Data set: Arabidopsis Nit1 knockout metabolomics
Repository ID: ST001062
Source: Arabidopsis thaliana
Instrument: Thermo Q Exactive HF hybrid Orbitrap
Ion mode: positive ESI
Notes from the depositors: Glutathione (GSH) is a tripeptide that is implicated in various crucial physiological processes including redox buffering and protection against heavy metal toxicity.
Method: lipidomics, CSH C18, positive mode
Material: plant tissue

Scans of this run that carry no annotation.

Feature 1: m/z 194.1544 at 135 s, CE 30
98.060 1
104.071 2
135.044 3
194.154 100

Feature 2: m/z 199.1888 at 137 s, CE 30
74.097 1
199.189 100

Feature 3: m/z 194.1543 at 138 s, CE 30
98.060 2
104.071 3
129.073 2
135.044 5
194.154 100

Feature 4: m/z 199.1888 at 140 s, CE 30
74.097 2
80.948 1
199.189 100

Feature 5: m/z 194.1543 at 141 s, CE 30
98.060 1
104.071 2
135.044 4
194.154 100

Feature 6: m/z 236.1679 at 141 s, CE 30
104.071 100
133.104 13
135.084 4
141.001 11
171.121 18
219.048 44
236.168 41

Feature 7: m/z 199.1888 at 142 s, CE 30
74.096 2
83.086 1
100.076 1
199.189 100

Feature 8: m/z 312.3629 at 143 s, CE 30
78.087 1
312.363 100

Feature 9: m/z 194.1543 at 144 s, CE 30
98.060 1
104.071 4
129.073 2
135.044 4
194.154 100

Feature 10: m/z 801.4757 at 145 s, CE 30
86.097 9
125.000 5
184.073 100
185.077 14
491.262 7
801.482 60

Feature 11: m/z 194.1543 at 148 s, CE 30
98.060 1
104.071 2
129.073 1
135.044 4
194.154 100

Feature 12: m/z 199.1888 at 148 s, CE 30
74.097 1
80.948 1
100.076 1
199.189 100

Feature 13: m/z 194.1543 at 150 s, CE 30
98.060 1
104.071 2
129.073 1
135.044 4
194.154 100

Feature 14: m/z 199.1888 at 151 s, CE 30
74.097 2
199.189 100

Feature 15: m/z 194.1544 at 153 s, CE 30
98.060 1
104.071 3
129.073 1
135.044 5
194.154 100

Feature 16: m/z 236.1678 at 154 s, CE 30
104.071 100
105.073 5
133.105 11
135.084 7
141.001 7
171.120 22
219.048 34
236.168 42

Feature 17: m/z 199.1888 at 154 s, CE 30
74.096 1
199.189 100

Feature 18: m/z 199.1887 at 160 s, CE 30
74.096 1
199.189 100

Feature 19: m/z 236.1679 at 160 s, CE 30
104.071 100
133.104 11
135.083 7
141.000 9
171.120 19
219.047 35
236.168 43

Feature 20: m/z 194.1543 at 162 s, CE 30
98.060 1
104.071 2
129.073 1
135.044 4
194.154 100

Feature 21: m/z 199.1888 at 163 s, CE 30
74.096 2
80.948 1
100.076 1
199.189 100

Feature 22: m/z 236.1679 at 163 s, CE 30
104.071 100
133.105 10
135.083 8
141.000 9
171.120 17
219.048 37
236.168 47

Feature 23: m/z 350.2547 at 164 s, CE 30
105.073 14
133.104 55
135.084 11
143.089 15
171.120 100
218.157 13
350.250 25

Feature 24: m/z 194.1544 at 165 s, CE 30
98.060 1
104.071 3
129.073 1
135.044 4
194.154 100

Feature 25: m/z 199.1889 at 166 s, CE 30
74.097 2
100.076 1
199.189 100

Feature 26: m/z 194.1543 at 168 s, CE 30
98.060 1
104.071 3
129.073 1
135.044 4
194.154 100

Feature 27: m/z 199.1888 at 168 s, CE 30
74.097 2
80.948 1
199.189 100

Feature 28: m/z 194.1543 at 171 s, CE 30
98.060 1
104.071 2
129.073 1
135.044 4
194.154 100

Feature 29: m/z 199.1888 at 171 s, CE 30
74.097 2
100.076 1
199.189 100

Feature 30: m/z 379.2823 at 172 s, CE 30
217.027 1
379.282 100

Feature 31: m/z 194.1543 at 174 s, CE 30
98.060 1
104.071 3
129.073 1
135.044 4
194.154 100

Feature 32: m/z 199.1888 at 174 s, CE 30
74.096 1
199.189 100

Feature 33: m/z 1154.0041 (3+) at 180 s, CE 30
86.096 55
120.081 16
261.127 17
289.122 23
308.161 13
354.148 22
372.159 100
373.162 18
390.169 45
485.243 59
486.246 15
503.253 19
604.300 23
1230.763 20
1304.296 21
1304.797 17
1479.865 21
1480.365 20

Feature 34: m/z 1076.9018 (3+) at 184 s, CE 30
86.097 68
159.092 18
176.038 25
291.065 70
358.143 19
376.153 60
404.149 100
405.152 19
432.258 19
489.278 56
503.217 50
572.239 21
675.358 45
676.360 18
685.323 31
774.411 42
775.417 20
873.495 30

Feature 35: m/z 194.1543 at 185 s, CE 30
98.060 2
104.071 3
129.073 2
135.044 4
194.154 100

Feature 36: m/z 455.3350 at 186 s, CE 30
113.838 1
455.335 100

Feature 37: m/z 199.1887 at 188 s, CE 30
74.097 1
199.189 100

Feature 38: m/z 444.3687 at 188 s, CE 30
73.726 91
225.907 77
231.528 88
250.535 94
345.023 100

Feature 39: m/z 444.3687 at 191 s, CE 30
114.863 85
219.151 95
342.238 100
381.985 87

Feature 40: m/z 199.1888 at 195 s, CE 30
74.097 2
199.189 100

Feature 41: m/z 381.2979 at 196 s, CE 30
381.182 1
381.206 1
381.298 100
381.413 1

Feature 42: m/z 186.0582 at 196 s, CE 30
93.057 1
106.065 6
168.048 2
186.058 100

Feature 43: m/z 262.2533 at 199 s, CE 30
212.708 2
262.253 100

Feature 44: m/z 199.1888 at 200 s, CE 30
74.097 2
100.076 1
199.189 100

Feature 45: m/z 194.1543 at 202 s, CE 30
98.060 1
104.071 3
129.073 1
135.044 3
194.154 100

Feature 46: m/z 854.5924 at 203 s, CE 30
86.097 9
125.000 4
184.074 100
836.580 12

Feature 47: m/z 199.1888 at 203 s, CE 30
74.097 2
100.076 1
199.189 100

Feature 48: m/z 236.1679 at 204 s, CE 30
104.071 100
133.104 10
135.084 8
141.001 7
171.120 22
214.076 9
219.048 31
236.168 47

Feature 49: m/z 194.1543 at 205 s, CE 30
98.060 1
104.071 3
129.073 1
135.044 4
194.154 100

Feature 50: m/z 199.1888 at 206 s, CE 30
74.097 1
100.076 1
199.189 100

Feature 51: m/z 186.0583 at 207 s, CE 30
93.057 1
106.065 6
168.048 2
186.058 100

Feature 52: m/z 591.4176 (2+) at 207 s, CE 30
147.847 1
147.862 1
591.417 100

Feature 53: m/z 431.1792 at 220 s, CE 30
184.073 1
415.146 1
416.156 2
431.179 100

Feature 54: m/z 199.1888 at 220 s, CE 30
74.097 1
100.076 1
199.189 100

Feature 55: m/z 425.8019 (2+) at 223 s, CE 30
86.097 9
125.000 4
184.074 100
331.263 7
387.290 10
425.801 7
667.530 9

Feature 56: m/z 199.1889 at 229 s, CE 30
74.096 1
100.076 1
199.189 100

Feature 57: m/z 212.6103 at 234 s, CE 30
76.140 78
98.561 76
140.999 83
142.598 70
157.101 100
157.269 86
205.209 76

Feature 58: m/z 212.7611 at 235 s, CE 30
74.744 100
94.455 97
98.442 97
112.813 91
122.460 96
124.704 95
157.947 96

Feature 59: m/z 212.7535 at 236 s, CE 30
113.993 100
142.138 86
208.057 82

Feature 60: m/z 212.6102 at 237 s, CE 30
89.705 42
90.448 43
141.000 100
